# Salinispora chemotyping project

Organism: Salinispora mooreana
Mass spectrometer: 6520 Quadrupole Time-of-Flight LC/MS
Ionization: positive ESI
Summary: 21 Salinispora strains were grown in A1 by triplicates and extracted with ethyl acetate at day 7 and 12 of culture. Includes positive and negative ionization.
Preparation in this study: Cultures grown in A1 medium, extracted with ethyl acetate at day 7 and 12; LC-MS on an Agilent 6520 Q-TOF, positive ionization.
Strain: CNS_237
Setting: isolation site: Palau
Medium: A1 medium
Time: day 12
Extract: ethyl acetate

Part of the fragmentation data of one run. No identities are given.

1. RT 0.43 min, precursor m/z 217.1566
#Peak m/z	abundance
102.0929	406
102.1235	25
109.0001	42
138.9422	57
142.9661	155
146.0521	119
160.1622	55
161.1346	698
167.0831	112
185.0969	221
217.1564	1000

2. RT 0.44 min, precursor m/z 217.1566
#Peak m/z	abundance
100.0741	461
100.1185	35
100.1359	36
102.0906	1000
114.1055	43
114.1242	35
125.1093	347
126.0950	366
142.1228	131
142.1633	42
161.1300	589
161.2032	35

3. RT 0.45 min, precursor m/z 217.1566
#Peak m/z	abundance
102.0934	1000
102.1127	256
102.1481	70

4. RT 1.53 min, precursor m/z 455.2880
#Peak m/z	abundance
165.0876	120
212.1392	92
238.0002	49
239.1407	1000
240.1396	276
402.3447	60

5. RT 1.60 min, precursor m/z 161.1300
#Peak m/z	abundance
102.0929	1000
102.1211	79
128.1051	184
128.1301	30
161.1278	436

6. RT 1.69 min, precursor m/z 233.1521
#Peak m/z	abundance
100.0771	342
100.1005	90
100.1216	19
102.0930	1000
102.1305	23
103.0928	57
135.1141	325
135.1489	16
156.0104	33
170.0286	39
177.1299	73

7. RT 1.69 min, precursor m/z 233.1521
#Peak m/z	abundance
100.0776	661
100.1046	137
101.5476	121
102.0912	1000
102.2201	57
102.3389	49
102.4649	81

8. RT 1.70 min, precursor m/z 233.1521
#Peak m/z	abundance
100.0768	580
100.1185	36
102.0889	517
102.1340	12
120.1215	121
135.1209	54
142.0826	228
177.1018	51
177.1239	1000
177.2022	29
178.0103	42
191.1403	460
191.1973	37
233.1499	465

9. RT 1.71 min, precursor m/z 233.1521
#Peak m/z	abundance
100.0742	71
100.0994	105
102.0929	1000
102.1316	46
135.1125	150
177.1215	30
191.1319	54

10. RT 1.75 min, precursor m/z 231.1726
#Peak m/z	abundance
102.0909	1000
102.1486	25
130.0642	254
130.2669	103
141.5913	18

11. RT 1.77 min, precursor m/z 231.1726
#Peak m/z	abundance
102.0928	1000
119.1159	126
128.1035	63
158.1151	64
175.1410	161

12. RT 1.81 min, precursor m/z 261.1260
#Peak m/z	abundance
114.0589	146
130.0684	38
143.0820	202
148.0739	142
170.0724	122
233.1293	143
261.1252	1000

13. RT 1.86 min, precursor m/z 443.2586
#Peak m/z	abundance
102.0922	20
154.0866	37
154.0996	19
200.7748	21
201.1210	156
201.1667	11
233.1285	273
233.2457	20
243.1357	1000
243.2359	31
244.1430	50
283.1260	31
291.8429	10

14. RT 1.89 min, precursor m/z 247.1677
#Peak m/z	abundance
100.0758	359
102.0913	179
102.1132	27
135.0560	12
156.1034	66
158.1192	116
191.1423	1000
191.1869	73
247.1658	235

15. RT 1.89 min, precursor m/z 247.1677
#Peak m/z	abundance
100.0759	764
100.1255	32
102.0928	1000
116.0581	161
116.0802	50
116.1067	11
135.1119	663
191.1416	462
191.1903	27
198.1954	23

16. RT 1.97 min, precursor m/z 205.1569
#Peak m/z	abundance
118.1232	1000
118.1487	50
149.0934	167
205.1560	243

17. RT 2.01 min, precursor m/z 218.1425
#Peak m/z	abundance
106.0405	408
108.0574	656
129.9612	84
130.0644	336
133.0536	1000
133.0899	65
135.0679	275
150.0744	100

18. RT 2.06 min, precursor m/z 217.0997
#Peak m/z	abundance
118.0630	520
130.0667	1000
130.1158	45
131.0695	145
131.0823	75
144.1868	38
150.0750	83
150.1384	177
157.0730	637
157.1119	99
161.1237	179
161.1413	74
172.1142	336
172.1359	63

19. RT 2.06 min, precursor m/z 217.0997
#Peak m/z	abundance
103.0580	195
118.0581	680
121.9121	753
130.0631	1000
130.1001	145
173.8614	133
177.0509	134

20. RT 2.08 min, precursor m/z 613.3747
#Peak m/z	abundance
114.0884	78
116.1042	85
116.1205	43
158.1181	326
606.3600	20
609.5716	36
610.7034	8
611.0588	18
611.0990	14
613.3748	1000

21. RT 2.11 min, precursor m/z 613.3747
#Peak m/z	abundance
158.1189	542
284.3129	30
516.1846	18
609.2424	19
609.9503	49
613.3719	1000

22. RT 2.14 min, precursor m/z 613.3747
#Peak m/z	abundance
113.0578	40
116.1075	102
156.8067	9
158.0818	67
158.1174	231
470.4173	24
575.8975	9
609.4485	21
613.3748	1000

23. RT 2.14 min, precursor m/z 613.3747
#Peak m/z	abundance
116.1064	118
116.1216	149
149.9125	13
158.0824	50
158.1194	1000
158.1659	34
159.1200	26

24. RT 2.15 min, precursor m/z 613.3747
#Peak m/z	abundance
113.0580	182
116.0710	830
116.1254	14
158.1191	1000
158.1955	14
366.7621	37

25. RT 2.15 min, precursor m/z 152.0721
#Peak m/z	abundance
103.0181	284
135.0433	118
135.0661	27
135.0914	11
152.0728	1000

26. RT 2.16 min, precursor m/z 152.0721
#Peak m/z	abundance
103.0165	796
119.0134	824
119.0310	167
119.0534	57
120.0458	468
120.1303	63
135.0401	140
152.0729	1000

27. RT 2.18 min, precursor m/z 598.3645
#Peak m/z	abundance
114.0931	22
116.1029	18
158.1186	588
158.1523	37
333.9320	8
502.7816	16
595.0715	20
595.6555	15
596.7245	20
598.3619	1000

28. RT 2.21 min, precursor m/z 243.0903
#Peak m/z	abundance
118.0610	44
157.0663	78
157.1250	6
170.0701	41
172.0894	486
172.1268	43
172.1770	12
173.1001	11
198.0673	614
198.1176	9
198.1366	8
199.0663	25
200.0849	230
226.0594	23
243.0895	1000

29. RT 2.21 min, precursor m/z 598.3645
#Peak m/z	abundance
158.0904	8
158.1186	375
158.1901	9
594.8557	8
595.4781	18
595.9172	15
598.3628	1000

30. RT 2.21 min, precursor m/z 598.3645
#Peak m/z	abundance
116.0197	22
116.0734	144
116.1089	243
116.1442	13
130.0723	14
158.1159	1000
159.1773	11
257.1557	51
308.2725	11
598.3683	367

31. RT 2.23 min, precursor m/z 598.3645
#Peak m/z	abundance
158.1187	829
158.1750	22
159.2048	16
592.8889	24
595.1260	14
598.3637	1000

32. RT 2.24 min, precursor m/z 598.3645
#Peak m/z	abundance
100.0797	65
116.0655	59
116.1152	25
158.1192	1000
158.8044	17
176.1299	259
176.1756	18
501.8302	18
566.2868	46
598.3643	117

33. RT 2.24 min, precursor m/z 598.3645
#Peak m/z	abundance
100.0772	105
101.0853	149
116.0736	1000
116.1270	36
158.1189	351
158.1736	44
164.8508	32
411.0108	40
443.7427	24

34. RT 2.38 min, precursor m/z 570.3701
#Peak m/z	abundance
116.0726	58
116.1083	119
158.0540	10
158.0815	21
158.1190	1000
269.1443	13
526.3843	15
570.3669	191

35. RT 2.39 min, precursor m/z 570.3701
#Peak m/z	abundance
100.0795	45
113.0633	49
116.0721	306
116.1098	154
116.1516	11
128.1091	41
158.0726	22
158.1188	1000
158.1736	17
158.8266	14
159.1203	50
191.1101	14

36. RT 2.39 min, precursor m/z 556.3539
#Peak m/z	abundance
130.0871	29
144.1026	263
144.1401	18
146.0838	1000
146.1447	14
146.1833	77
337.0678	14
345.2488	14
357.2438	33
363.2527	17
375.2558	84
392.8048	51
393.2698	196
393.3084	34
411.2776	33
552.8303	43
556.3523	780

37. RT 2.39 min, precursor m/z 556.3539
#Peak m/z	abundance
100.0750	450
100.1254	38
102.0566	197
102.0884	204
125.0938	354
128.0691	300
128.0920	54
128.1233	70
129.0731	331
144.0999	286
146.0826	1000
146.1194	62
149.1311	69
321.2178	177
419.1022	71

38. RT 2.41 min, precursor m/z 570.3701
#Peak m/z	abundance
116.0707	13
116.1066	38
128.1048	18
157.8367	5
158.1190	425
158.1693	10
159.1217	18
568.0050	5
570.3685	1000

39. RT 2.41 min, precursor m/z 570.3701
#Peak m/z	abundance
100.0539	44
100.0757	119
101.0848	45
113.0619	139
116.0721	788
116.1074	296
120.0039	13
128.1074	21
135.0766	34
140.1122	16
157.8408	15
158.1191	1000
158.1692	32

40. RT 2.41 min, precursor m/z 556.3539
#Peak m/z	abundance
105.1236	23
144.1014	1000
145.1046	203
146.0791	570
205.8312	43
239.1322	86
239.1451	33
330.3427	104
375.2540	450
395.8590	38
556.3523	720

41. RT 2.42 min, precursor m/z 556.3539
#Peak m/z	abundance
102.0953	62
135.1167	97
135.1303	65
144.1044	212
144.1449	40
145.0572	39
145.1061	300
146.0821	1000
146.1177	62
147.0849	74
158.1311	151
247.1115	129
247.1371	40
351.3277	29
375.2577	203
375.3988	32
393.2746	97
399.1893	121

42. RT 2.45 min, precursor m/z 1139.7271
#Peak m/z	abundance
140.0387	16
162.8775	26
171.7930	11
178.9403	22
566.8895	18
568.0261	18
570.3682	1000
570.5573	22
570.5989	15
570.7402	34
571.1309	39
571.3704	218
651.3525	20
768.9322	20
810.5563	31
843.7700	15
1106.4712	26
1139.7305	388

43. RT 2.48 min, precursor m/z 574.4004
#Peak m/z	abundance
116.0696	22
116.1074	177
116.1404	23
158.1200	1000
158.1759	17
159.1251	25
161.1254	64
556.3792	92
571.4803	12
574.3946	125

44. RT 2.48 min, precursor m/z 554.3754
#Peak m/z	abundance
116.0732	25
116.1074	77
158.1185	905
158.1666	21
159.1203	29
267.1750	35
386.4275	26
536.3596	16
551.3827	16
554.3732	1000

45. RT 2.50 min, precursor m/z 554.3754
#Peak m/z	abundance
116.0748	22
116.1075	202
116.1292	39
116.1458	12
158.1186	481
158.1698	11
159.1223	88
551.1327	20
551.1595	14
551.4944	13
551.6333	20
554.3724	1000

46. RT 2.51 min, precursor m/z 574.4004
#Peak m/z	abundance
116.0710	105
128.1082	250
147.0852	168
158.1192	1000
167.1507	112

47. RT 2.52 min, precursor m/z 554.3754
#Peak m/z	abundance
116.1091	272
158.1191	1000
158.1714	20
159.1201	38
550.7837	14
550.8743	28
551.1200	21
551.2615	12
551.6836	19
554.3752	936

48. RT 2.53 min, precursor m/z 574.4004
#Peak m/z	abundance
116.0704	104
116.1090	53
158.1197	539
158.1560	68
158.1736	21
277.7157	15
324.8079	8
556.3940	136
556.4614	21
557.3362	14
557.3925	78
562.7133	14
570.5331	13
570.7069	12
571.5385	11
574.4016	1000

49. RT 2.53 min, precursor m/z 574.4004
#Peak m/z	abundance
116.1060	907
116.1504	41
158.1194	1000
158.1526	36
188.0415	24
517.8184	20
556.3514	102
556.8354	21
574.3954	121

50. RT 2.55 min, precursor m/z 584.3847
#Peak m/z	abundance
113.0596	325
116.0748	1000
116.1066	186
116.1291	58
116.1585	30
121.1015	405
158.1189	905
159.9245	212
258.0759	434
258.1264	43

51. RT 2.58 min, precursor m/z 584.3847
#Peak m/z	abundance
101.0835	55
116.0696	668
116.1072	29
149.1891	83
158.1200	1000
165.0925	171
240.1174	37

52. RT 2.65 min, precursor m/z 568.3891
#Peak m/z	abundance
116.1084	357
157.9723	51
157.9986	13
158.1188	1000
158.1796	38
159.1204	104
501.2691	11
568.3840	68

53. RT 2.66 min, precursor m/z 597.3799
#Peak m/z	abundance
116.1050	149
158.1191	1000
158.1705	25
158.8444	61
159.1223	180
597.3765	129

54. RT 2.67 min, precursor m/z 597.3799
#Peak m/z	abundance
113.0618	893
113.1200	26
116.0708	1000
116.1083	1000
158.1189	698
158.1818	33
246.0750	108
246.1261	18
552.8436	36

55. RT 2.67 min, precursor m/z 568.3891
#Peak m/z	abundance
116.1080	41
158.1183	957
158.1638	40
269.2695	35
415.0771	51
415.0987	17
568.3848	1000

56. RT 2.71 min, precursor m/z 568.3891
#Peak m/z	abundance
116.0717	1000
116.1191	26
144.1051	375
144.1575	23
158.1192	560
195.8996	24
231.1715	403

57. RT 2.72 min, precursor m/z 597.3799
#Peak m/z	abundance
116.1074	318
116.1516	17
158.1186	747
158.1736	17
169.1002	180
597.3775	1000

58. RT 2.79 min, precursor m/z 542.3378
#Peak m/z	abundance
100.0735	116
146.0810	1000
146.1152	83
146.1488	14
321.2159	169
321.2609	20
351.2103	32
361.1130	34
542.3373	234

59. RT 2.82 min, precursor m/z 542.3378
#Peak m/z	abundance
118.0726	79
124.0868	22
129.0720	221
144.1023	20
146.0815	1000
146.1864	19
240.2765	15
280.1449	15
381.2634	163
389.6663	19
404.7283	15
497.0656	30
506.9411	28
524.3575	86

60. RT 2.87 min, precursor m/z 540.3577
#Peak m/z	abundance
137.8771	19
144.0974	35
144.1086	20
158.1178	268
158.1435	80
158.1734	16
220.0674	13
377.2335	191
379.2499	47
384.2315	17
410.6934	15
457.8757	10
488.2740	54
502.8678	26
535.4977	10
536.9481	48
537.5276	18
540.3528	1000

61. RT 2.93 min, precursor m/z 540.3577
#Peak m/z	abundance
144.1030	938
144.1534	35
361.2320	62
361.2583	29
379.2619	43
522.3293	93
522.3986	11
537.9219	14
540.3597	1000

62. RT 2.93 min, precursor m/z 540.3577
#Peak m/z	abundance
100.0781	156
102.0551	369
102.0927	189
114.0937	176
114.1378	11
144.1043	1000

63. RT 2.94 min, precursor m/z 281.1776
#Peak m/z	abundance
125.0961	583
127.1132	308
128.0428	370
139.0746	537
139.1082	179
159.1178	291
163.1052	205
177.0885	579
177.1308	533
189.1266	235
203.1068	403
205.1235	922
206.0040	260
221.1496	305
223.1401	269
234.1296	241
245.1600	321
263.1667	1000

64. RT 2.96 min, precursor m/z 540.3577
#Peak m/z	abundance
102.0535	47
144.1028	1000
144.1534	40
263.1954	230
263.2230	42
322.8908	16
359.4156	18

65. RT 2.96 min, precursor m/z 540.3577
#Peak m/z	abundance
102.0558	1000
102.0879	54
137.0948	595
137.1145	136
137.1505	36
144.1021	792
144.1240	165
145.1078	197

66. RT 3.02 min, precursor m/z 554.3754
#Peak m/z	abundance
100.0738	49
109.0303	26
113.0603	111
113.8416	12
114.0630	43
114.0928	63
116.0720	612
116.1082	353
116.1556	12
136.1176	28
158.1189	1000
158.1663	17
159.0632	15
159.1249	44
175.1105	29
180.1434	14
205.1189	38
205.1578	23

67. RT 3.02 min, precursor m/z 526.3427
#Peak m/z	abundance
110.0598	74
145.9975	19
146.0827	1000
146.1741	13
147.0864	47
189.1645	26
189.1789	10
345.2325	67
363.1898	52
363.2570	123
523.8219	19

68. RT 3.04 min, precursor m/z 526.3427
#Peak m/z	abundance
116.0691	22
146.0819	1000
146.1283	27
148.1136	17
159.1202	59
211.1284	75
213.0625	22
233.1834	37
245.1510	66
247.2084	53
310.1735	108
361.1533	28
363.2545	530
364.2651	101
365.3176	66
381.2566	88
381.2764	43
523.3083	22

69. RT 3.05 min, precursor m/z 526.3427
#Peak m/z	abundance
144.1031	38
146.0820	1000
146.1656	38
147.0820	154
148.1672	35
158.1167	323
158.1473	48
162.1016	72
163.1144	89
197.1157	134
205.1233	50
285.1896	147
285.2257	27
309.2202	84
346.2410	109
346.2821	25
363.2537	82
363.3900	28

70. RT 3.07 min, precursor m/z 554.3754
#Peak m/z	abundance
101.0830	141
101.1133	22
113.0623	129
116.0718	596
116.1052	93
116.1291	24
140.1056	253
143.0827	130
158.1181	1000
158.1779	56
158.2020	12
159.1239	141
203.1092	38

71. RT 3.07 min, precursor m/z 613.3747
#Peak m/z	abundance
116.1029	107
158.1161	291
158.1434	49
158.1648	23
336.9720	23
497.8311	23
609.2346	55
610.2938	16
613.3730	1000

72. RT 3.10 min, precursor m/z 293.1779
#Peak m/z	abundance
122.1104	81
122.1300	21
133.0939	77
137.1324	99
137.1454	57
141.0866	21
177.0901	161
177.1238	15
192.0849	25
208.1061	33
219.1042	291
235.1327	62
275.1093	152
275.1689	431
275.2567	14
275.9557	17
293.1779	1000

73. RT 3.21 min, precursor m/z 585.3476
#Peak m/z	abundance
128.0629	100
139.0368	206
219.1036	68
234.1283	58
235.1347	343
275.1650	71
291.3465	37
291.9915	45
292.0748	26
293.1767	1000
293.2959	27
293.9155	47
294.1909	54

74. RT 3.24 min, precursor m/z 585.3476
#Peak m/z	abundance
123.0785	236
151.1086	80
276.1642	184
276.2101	21
291.2794	36
291.3518	17
291.8607	110
293.1761	1000
294.1805	246
294.2196	55
294.7707	53
295.0558	31
514.0799	34
582.4209	17
